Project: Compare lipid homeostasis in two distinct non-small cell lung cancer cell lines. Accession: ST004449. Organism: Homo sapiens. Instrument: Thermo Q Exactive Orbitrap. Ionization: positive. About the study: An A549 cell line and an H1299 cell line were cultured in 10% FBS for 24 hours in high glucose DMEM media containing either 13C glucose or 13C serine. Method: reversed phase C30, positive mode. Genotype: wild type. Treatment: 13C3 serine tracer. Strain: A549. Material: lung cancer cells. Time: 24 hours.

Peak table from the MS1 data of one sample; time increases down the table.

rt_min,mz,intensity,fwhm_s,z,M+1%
33.88,414.2696,1.9e5,13,-,-
33.88,705.5900,1.9e5,7,-,-
33.90,551.2405,2.9e5,26,-,-
33.91,720.6084,3.6e5,45,-,-
33.91,646.6301,3.1e5,9,-,-
33.99,517.2561,5.7e5,117,-,-
34.02,1008.9635,2.0e5,19,-,-
34.07,635.9914,2.1e5,8,-,-
34.10,646.6283,2.6e5,6,-,-
34.14,726.7109,9.3e5,71,-,-
34.14,710.7131,8.5e5,70,-,-
34.14,750.6891,2.7e5,79,-,-
34.14,519.9073,1.8e5,16,-,-
34.15,399.1778,4.2e5,65,-,-
34.15,755.5692,2.9e5,28,-,-
34.15,499.2457,2.6e5,61,-,-
34.17,799.7393,2.3e5,65,-,-
34.17,459.1568,2.1e5,50,-,-
34.21,443.1828,3.8e5,70,-,-
34.21,695.5487,2.1e5,67,-,-
34.21,467.2620,1.9e5,27,-,-
34.22,734.6959,1.8e5,36,-,-
34.25,534.2337,2.4e5,58,-,-
34.27,721.5850,2.0e5,18,-,-
34.28,704.6578,6.2e5,89,-,-
34.30,764.6781,2.4e5,89,-,-
34.30,800.7230,2.0e5,13,1,72
34.32,230.0635,1.9e5,13,-,-
34.32,490.3849,1.8e5,5,-,-
34.35,477.1675,1.9e5,44,-,-
34.38,533.2301,5.6e5,65,-,-
34.51,815.7350,2.9e5,36,1,41
34.53,242.9253,2.4e5,56,-,-
34.61,741.5783,7.4e5,86,-,-
34.61,811.7038,3.5e5,35,-,-
34.64,226.9514,4.0e5,51,-,-
34.66,729.6696,6.3e5,8,-,-
34.66,567.2145,3.4e5,65,1,43
34.66,441.1883,2.7e5,13,-,-
34.69,812.7072,2.2e5,41,-,-
34.70,727.7138,5.2e5,65,-,-
34.73,789.7209,3.0e5,19,-,-
34.73,379.0135,1.9e5,17,-,-
34.80,513.8428,1.9e5,24,-,-
